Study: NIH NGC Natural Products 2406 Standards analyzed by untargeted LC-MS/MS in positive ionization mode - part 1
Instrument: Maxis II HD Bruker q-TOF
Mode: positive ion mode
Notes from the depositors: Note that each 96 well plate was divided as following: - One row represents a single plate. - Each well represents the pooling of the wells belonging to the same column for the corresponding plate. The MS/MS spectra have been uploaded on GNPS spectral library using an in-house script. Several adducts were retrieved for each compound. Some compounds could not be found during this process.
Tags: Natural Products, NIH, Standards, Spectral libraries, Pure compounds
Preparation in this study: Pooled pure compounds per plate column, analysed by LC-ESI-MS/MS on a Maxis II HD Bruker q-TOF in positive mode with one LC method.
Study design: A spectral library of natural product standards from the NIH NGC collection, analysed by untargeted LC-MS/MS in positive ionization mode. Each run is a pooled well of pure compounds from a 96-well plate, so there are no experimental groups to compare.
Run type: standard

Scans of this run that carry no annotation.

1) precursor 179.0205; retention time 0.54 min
101.004   100
101.998   12
105.015   9
119.008   8
124.966   5
140.012   26
142.979   33
143.982   8
158.018   4
159.009   64

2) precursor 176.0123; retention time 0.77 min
76.997   2
77.951   5
80.997   3
84.006   2
85.963   4
86.006   39
86.995   11
95.011   100
96.001   5
97.004   3
99.106   2
99.977   4
100.983   4
102.955   3
104.017   47
107.003   13
109.000   8
116.008   23
117.004   7
118.945   2
125.013   5
138.971   2

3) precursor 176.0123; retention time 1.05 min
72.990   2
74.977   2
77.000   13
77.979   3
86.004   29
86.985   6
87.008   4
88.000   2
95.008   100
96.004   7
100.981   2
104.013   12
107.989   2
108.994   3
116.005   29
118.945   2
119.994   3
125.009   7
137.005   3
146.005   2

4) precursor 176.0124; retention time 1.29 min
77.001   9
86.004   49
86.992   20
91.979   3
95.009   100
95.989   4
96.006   5
100.985   5
102.958   4
104.015   33
108.993   6
116.005   26
125.009   5
146.005   5

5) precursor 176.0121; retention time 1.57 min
76.999   6
77.986   3
79.021   3
81.972   4
82.912   3
86.004   24
86.082   3
87.998   2
94.987   6
95.010   100
95.997   11
97.001   2
104.014   28
108.008   5
113.016   2
116.006   13
116.993   4
125.011   3
146.006   11

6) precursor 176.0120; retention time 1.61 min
77.001   15
86.004   67
86.989   16
87.998   6
95.010   100
102.944   5
104.011   27
107.003   22
109.024   7
116.007   60
118.994   11
125.009   12
146.008   7

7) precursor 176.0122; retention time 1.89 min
77.000   17
77.050   3
77.987   3
79.021   5
86.003   19
86.996   8
87.926   3
95.010   100
96.007   6
97.005   2
101.924   1
103.997   5
104.017   29
105.013   4
107.001   12
109.986   3
116.008   22
125.011   11
137.001   2
139.027   3
146.007   8
157.993   4

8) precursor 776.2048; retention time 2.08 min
85.028   7
127.035   4
158.997   4
177.008   4
201.011   3
203.021   4
207.017   3
219.017   5
237.028   13
245.038   6
257.032   3
279.035   3
287.057   100
288.060   20
308.029   3
365.079   4
379.032   5
383.089   13
449.111   3
491.107   9
493.160   9
509.120   6

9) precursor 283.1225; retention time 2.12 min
79.055   21
81.033   13
81.072   13
91.055   30
95.050   100
97.067   16
105.072   15
107.087   20
109.028   14
109.064   14
115.055   15
117.071   45
131.085   15
133.064   27
135.080   24
144.061   13
145.067   33
155.061   13
159.082   16
163.078   28
181.086   21
205.085   15

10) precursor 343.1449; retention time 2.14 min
79.055   28
81.034   16
91.056   29
95.007   18
95.049   100
97.030   29
97.065   44
105.067   17
109.067   44
111.044   18
117.069   30
119.050   17
127.039   15
135.082   45
145.066   18
149.100   20
160.085   21
163.075   34
181.090   30
187.076   18
205.085   55
223.095   24

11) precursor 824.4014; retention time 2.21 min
71.048   2
93.070   3
95.050   2
97.029   4
97.067   1
107.087   5
115.038   6
127.038   1
135.118   14
153.128   100
154.132   11
163.054   1
177.092   1
259.091   2
283.123   5
287.055   2
295.104   2
319.051   1
465.232   2
482.216   2
482.265   25
483.266   2

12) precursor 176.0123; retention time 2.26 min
72.993   3
76.979   3
76.999   17
77.991   4
86.006   24
88.000   2
90.004   3
95.010   100
96.000   10
97.003   3
98.979   3
102.949   2
102.997   4
104.015   28
107.993   3
116.008   16
116.997   7
118.976   2
125.015   6
136.952   2
137.002   5
146.009   7

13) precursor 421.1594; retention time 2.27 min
79.022   100
81.035   12
91.054   12
95.011   25
95.047   91
97.031   22
97.065   45
103.060   11
117.067   20
121.064   12
127.039   35
133.069   18
135.082   17
145.065   20
155.062   13
161.095   10
163.079   28
179.071   22
205.087   70
206.092   24
223.098   30
283.121   38

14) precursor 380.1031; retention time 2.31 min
105.071   6
133.068   2
161.061   7
189.056   3
217.051   5
245.047   7
246.047   2
258.893   1
272.980   2
273.041   100
274.045   12
275.048   1
291.062   2
326.961   1
327.054   54
328.053   5
345.058   3
346.066   1

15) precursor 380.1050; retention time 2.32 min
105.070   4
133.066   2
144.053   1
153.021   1
161.060   5
189.055   1
217.014   1
217.052   7
243.072   2
245.048   6
246.051   1
273.041   100
274.045   13
291.052   4
301.073   1
327.054   45
328.056   5
345.062   3

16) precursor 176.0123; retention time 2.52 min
72.995   9
76.999   5
77.989   3
79.020   5
85.971   4
86.003   38
86.080   3
86.103   4
86.994   4
94.981   3
95.011   100
96.004   9
100.982   4
104.015   39
107.003   12
107.992   6
116.007   5
120.104   3
120.963   5
125.011   14
134.947   3
146.009   9

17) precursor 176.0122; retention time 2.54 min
77.002   10
77.991   9
78.993   3
86.003   28
86.994   19
94.947   3
95.009   100
95.967   3
96.003   19
97.994   3
103.998   4
104.015   26
107.000   9
107.999   6
116.006   16
117.008   2
118.030   2
118.995   4
125.012   14
129.008   3
143.057   3
146.006   6

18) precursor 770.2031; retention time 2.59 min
245.045   1
273.040   100
274.041   16
291.051   3
327.050   85
328.054   10
345.061   67
346.065   10
347.068   1
377.091   2
394.113   3

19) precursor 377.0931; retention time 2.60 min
105.070   7
133.067   2
137.045   1
161.061   10
189.054   4
190.058   3
217.052   8
245.047   7
246.047   2
273.039   100
273.970   1
274.043   12
291.052   1
327.050   41
328.059   5

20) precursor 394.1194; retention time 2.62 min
133.066   2
161.060   5
189.054   2
217.050   6
245.046   8
273.040   100
274.045   11
291.050   3
327.051   50
328.053   6
345.061   6

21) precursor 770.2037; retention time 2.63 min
273.040   100
274.044   14
275.047   2
291.050   4
327.051   81
328.056   13
345.062   67
346.065   8
377.087   3
394.116   2

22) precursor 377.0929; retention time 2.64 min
79.053   2
93.033   1
103.058   1
105.070   6
115.054   2
133.067   2
151.039   1
161.058   13
162.061   2
171.042   2
189.054   2
217.046   4
218.053   1
245.047   14
271.062   1
273.040   100
274.041   4
291.044   2
310.725   1
313.257   1
327.051   38
328.056   3

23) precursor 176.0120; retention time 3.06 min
72.990   3
74.976   6
76.998   15
77.997   4
78.995   4
86.005   39
86.994   3
95.010   100
96.001   23
104.015   34
107.003   6
108.004   2
109.989   2
116.008   23
118.942   2
120.963   2
125.016   11
137.004   3
146.010   10
154.974   2

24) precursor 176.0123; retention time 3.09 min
72.995   4
76.999   4
85.961   4
86.005   36
86.979   3
86.995   9
87.997   3
90.987   5
94.978   4
95.010   100
96.009   4
97.008   4
99.991   3
102.953   5
104.015   37
107.000   9
107.993   3
116.006   32
117.999   3
125.013   11
129.011   5
146.011   3

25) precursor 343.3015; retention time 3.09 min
71.086   11
103.059   8
107.083   5
128.067   6
142.954   4
149.103   12
157.103   9
159.079   4
183.179   5
199.151   15
204.969   5
211.149   3
217.157   4
222.101   6
233.016   5
240.234   100
241.239   12
245.045   3
245.158   6
263.164   4
315.185   4

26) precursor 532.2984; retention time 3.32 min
79.022   10
83.084   9
107.087   10
121.100   10
135.045   9
135.078   10
136.891   10
147.084   9
149.131   12
150.089   13
161.138   11
163.006   14
163.039   100
167.110   9
175.151   10
185.093   15
279.134   10
301.162   13
337.242   13
427.229   11
454.337   12
498.191   9

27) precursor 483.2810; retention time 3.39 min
81.068   10
107.088   19
127.079   8
135.044   36
147.120   21
149.131   9
152.110   9
158.113   8
163.040   100
164.040   13
165.073   8
173.131   8
175.155   8
213.092   7
215.073   7
218.205   9
258.226   8
260.205   7
283.087   9
317.142   9
339.077   11
345.153   8

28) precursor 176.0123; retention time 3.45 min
76.999   22
77.986   17
86.004   70
86.996   8
87.031   3
87.996   7
95.009   100
95.126   3
95.997   19
98.986   5
101.941   3
104.013   36
107.002   6
107.987   8
109.984   6
115.983   7
116.004   32
125.012   19
140.947   5
146.011   6

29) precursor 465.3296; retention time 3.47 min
95.085   34
99.044   36
105.070   19
107.087   41
119.087   37
121.102   21
133.101   43
135.118   25
145.101   34
147.118   51
161.093   25
175.112   19
175.149   25
195.140   27
207.140   33
285.185   19
287.200   20
393.276   37
411.292   77
412.288   21
429.302   100
430.304   31

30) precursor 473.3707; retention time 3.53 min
95.086   18
105.072   22
107.087   46
109.102   23
119.087   27
123.082   20
125.096   100
133.101   32
135.116   26
145.101   25
147.081   20
147.117   21
161.133   25
163.146   19
187.149   19
201.164   28
227.181   28
355.262   21
369.276   21
419.334   27
437.345   97
455.351   82

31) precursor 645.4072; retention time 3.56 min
93.069   1
121.101   1
123.010   1
129.903   1
135.103   1
142.095   1
307.266   1
346.134   1
366.209   1
374.276   1
377.205   1
396.217   1
453.293   2
456.373   1
495.292   2
495.349   17
496.347   6
513.334   1
549.129   2
627.380   1
641.975   1
645.401   100

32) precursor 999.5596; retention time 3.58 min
121.102   9
149.133   14
173.136   8
251.070   25
257.225   7
269.082   33
275.238   30
285.221   10
295.060   100
296.063   18
297.075   6
303.233   33
304.235   7
313.071   49
323.054   13
341.067   13
615.290   12
623.462   29
624.468   13
917.513   10
963.530   12
964.525   11

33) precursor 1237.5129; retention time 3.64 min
83.049   100
84.053   7
97.027   10
101.058   12
109.028   8
127.038   14
143.073   5
145.050   4
173.084   5
227.091   51
245.102   68
246.105   14
260.111   3
263.110   6
327.075   5
327.146   57
409.174   4
454.183   5
471.189   5
489.197   16
490.210   6
673.736   4

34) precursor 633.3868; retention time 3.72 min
85.027   9
95.085   11
119.086   11
133.100   17
147.045   100
147.118   9
148.046   11
159.118   18
165.055   20
171.118   10
175.148   11
185.130   10
186.140   9
187.143   8
199.158   10
201.159   14
213.165   19
259.168   13
405.317   22
407.342   10
433.308   22
451.326   45

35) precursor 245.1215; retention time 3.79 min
115.055   26
128.061   15
129.069   13
141.068   16
142.077   44
143.052   13
144.052   17
152.063   36
165.068   23
167.088   25
169.065   34
170.072   46
171.042   18
171.086   31
173.060   14
179.061   13
183.049   12
185.099   29
186.099   13
195.078   76
198.068   38
213.093   100

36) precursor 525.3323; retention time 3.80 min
79.023   20
99.043   18
121.102   24
133.100   30
135.115   22
147.118   21
157.100   26
159.115   20
161.095   16
173.130   19
175.115   19
181.120   19
185.134   27
189.126   22
195.138   22
203.142   17
207.134   20
221.153   21
235.170   34
393.278   41
411.293   100
429.297   89

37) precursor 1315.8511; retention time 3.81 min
107.085   17
109.099   8
113.097   8
121.104   8
125.097   71
133.102   8
147.114   7
161.134   18
175.061   27
219.178   9
405.319   8
423.328   32
424.334   11
437.338   40
438.349   12
441.335   100
442.337   24
455.353   44
456.357   19
459.350   8
473.364   40
474.368   7

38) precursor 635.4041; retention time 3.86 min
81.070   9
95.085   11
109.104   18
119.083   16
123.116   14
133.102   28
145.103   18
147.045   100
147.116   16
153.091   10
159.119   25
161.131   20
175.150   22
187.152   14
189.161   12
201.164   36
205.157   11
215.181   10
219.176   13
241.199   10
407.333   29
453.335   35

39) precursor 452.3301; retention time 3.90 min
83.049   7
89.060   12
93.071   6
99.044   5
101.097   12
111.046   24
113.060   16
127.075   8
145.123   41
146.128   7
155.071   100
156.075   8
157.087   27
163.132   42
217.106   22
219.118   6
221.025   5
255.158   14
261.133   16
273.150   8
317.130   5
317.200   30

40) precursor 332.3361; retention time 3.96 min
71.086   5
91.055   59
165.086   4
240.270   47
241.267   4
254.096   3
332.333   100

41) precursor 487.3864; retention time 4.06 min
105.070   25
107.085   100
109.099   31
115.074   35
119.086   28
121.101   75
125.096   78
135.117   28
145.102   47
149.134   54
161.133   40
171.122   41
173.133   44
185.128   38
199.147   48
213.165   26
215.181   43
309.256   26
383.299   30
451.352   69
452.363   26
469.365   65

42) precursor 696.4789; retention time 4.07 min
81.071   17
93.071   16
107.087   48
109.101   12
123.082   18
125.096   100
126.100   11
135.119   12
137.097   12
145.103   11
159.119   18
161.134   23
175.060   13
189.131   15
201.169   30
255.169   12
355.260   13
387.285   14
451.356   42
469.368   95
470.370   22
487.373   21

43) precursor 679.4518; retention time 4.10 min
107.085   47
109.101   11
119.085   11
125.098   100
129.092   8
147.081   12
159.119   12
173.129   8
175.063   10
175.110   12
193.118   8
201.163   10
247.207   13
270.316   12
277.223   8
369.283   7
387.286   9
451.359   25
452.362   9
469.368   89
470.371   30
487.381   17

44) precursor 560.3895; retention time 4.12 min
87.044   24
91.054   26
103.039   100
107.052   21
135.081   16
147.068   20
149.096   18
163.105   21
165.092   45
175.097   31
195.094   21
211.138   17
223.144   15
235.116   33
247.207   50
253.144   17
265.145   15
285.170   36
291.231   29
417.214   52
543.352   39
560.382   98

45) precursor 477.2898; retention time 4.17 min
95.086   8
101.065   4
107.086   8
121.101   6
141.096   3
146.906   3
147.115   14
175.114   6
175.150   6
197.138   5
205.149   3
213.169   3
233.153   5
239.146   3
245.159   4
263.201   3
375.280   3
393.280   7
411.294   8
442.316   3
443.318   20
477.284   100

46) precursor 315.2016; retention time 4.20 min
91.055   23
103.051   17
115.055   100
117.069   17
128.063   18
131.050   34
142.077   20
143.051   21
145.071   31
147.044   33
157.066   23
159.044   81
161.061   41
171.049   34
189.054   31
191.070   57
192.081   28
203.071   61
215.109   38
227.109   62
259.136   46
273.185   31

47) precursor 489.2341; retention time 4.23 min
113.023   54
114.028   8
145.048   8
159.081   4
171.078   3
173.093   6
183.087   6
185.084   5
186.103   5
271.105   3
297.115   4
315.141   6
329.154   100
330.158   16
344.178   66
345.183   24
346.195   4
379.180   4
397.179   12
425.181   12
457.202   10
458.209   3

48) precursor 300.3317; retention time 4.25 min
105.071   10
121.101   5
137.134   4
149.129   10
154.952   3
156.170   6
223.072   3
282.318   6
300.329   100

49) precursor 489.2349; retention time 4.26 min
113.027   12
167.086   12
171.043   11
171.077   12
172.041   8
195.079   12
198.065   8
213.056   12
213.092   100
214.089   11
229.082   14
245.114   20
271.099   10
285.088   12
329.118   13
329.163   25
330.110   9
331.149   21
345.168   13
345.197   16
425.173   18
426.176   9

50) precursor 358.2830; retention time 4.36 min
79.020   100
83.084   7
95.087   18
109.102   8
114.098   5
114.128   11
127.075   10
137.097   6
142.122   20
150.096   5
161.136   10
165.129   10
167.143   7
179.144   8
198.182   9
213.012   9
219.212   10
222.227   10
245.219   9
263.237   25
280.261   12
291.234   6

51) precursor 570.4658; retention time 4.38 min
89.060   33
127.149   5
133.070   18
133.088   40
159.081   7
177.035   7
177.111   55
187.146   7
215.135   10
217.054   6
221.136   7
239.065   8
251.177   5
327.209   8
353.217   6
371.230   100
372.229   17
494.561   7
501.318   6
505.327   6
529.269   7
570.461   24

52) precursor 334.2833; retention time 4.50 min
74.059   5
79.022   39
80.018   6
88.060   4
102.093   14
116.110   11
130.119   9
255.256   3
256.077   4
256.266   100
256.973   4
257.268   11

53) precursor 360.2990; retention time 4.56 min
79.022   100
80.023   4
83.088   10
86.058   5
95.086   12
107.089   4
114.095   3
121.102   6
123.120   3
128.109   12
135.117   10
139.111   4
139.149   3
149.131   9
153.130   4
156.139   4
163.149   3
247.244   19
264.289   3
265.258   10
282.281   78
283.285   11

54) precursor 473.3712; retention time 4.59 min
79.056   29
95.085   23
105.072   50
107.087   86
125.097   36
133.103   60
135.121   46
147.112   48
159.116   48
161.138   34
171.117   28
175.146   20
183.116   19
187.148   32
191.107   27
197.131   22
201.164   23
355.263   25
373.269   18
419.337   40
437.344   100
455.347   46

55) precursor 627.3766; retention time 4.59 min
327.137   9
343.135   11
352.118   8
355.141   12
367.132   10
371.145   10
383.131   8
384.137   11
385.146   13
399.158   30
399.196   18
415.159   14
441.213   12
455.223   94
456.223   31
467.267   14
471.225   15
495.253   8
511.286   100
512.291   24
527.287   17
595.341   16

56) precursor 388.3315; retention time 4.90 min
79.022   100
79.054   4
83.086   4
91.044   4
96.089   4
97.103   3
113.098   4
114.128   3
121.098   10
123.119   4
128.113   3
139.148   3
167.146   3
181.157   5
195.175   4
209.204   7
227.242   3
251.235   3
293.285   16
310.247   5
310.310   45
311.313   6

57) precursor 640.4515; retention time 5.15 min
95.050   30
97.064   18
127.038   10
133.062   9
162.127   11
179.822   11
205.061   8
213.088   9
214.065   9
282.312   17
283.114   12
283.323   12
296.150   10
297.311   9
298.313   100
299.308   20
332.178   9
376.148   8
424.348   21
425.343   12
520.399   31
580.409   16

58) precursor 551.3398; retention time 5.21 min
147.118   2
148.120   1
155.015   2
173.036   4
229.107   3
249.068   71
250.071   1
305.131   70
306.130   10
361.109   2
361.193   100
362.197   17
363.202   2
374.398   2
417.254   79
418.260   10
419.264   1
473.181   2
473.319   78
474.322   14
474.702   3
475.329   3

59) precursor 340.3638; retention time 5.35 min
83.085   6
88.071   27
102.069   14
102.089   36
107.082   8
110.096   8
139.108   4
142.120   7
144.138   5
152.144   10
154.954   13
158.137   10
158.160   9
254.258   5
254.872   6
256.260   12
267.154   13
284.229   7
284.298   100
285.297   16
299.315   7
300.114   11

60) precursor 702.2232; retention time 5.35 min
73.048   31
91.059   22
149.044   15
167.055   20
223.064   51
225.043   87
266.996   15
268.990   14
281.049   23
285.011   46
286.010   14
299.063   86
300.066   19
301.062   14
355.070   100
356.072   22
359.029   40
371.104   62
372.108   16
373.082   15
429.091   20
445.117   26
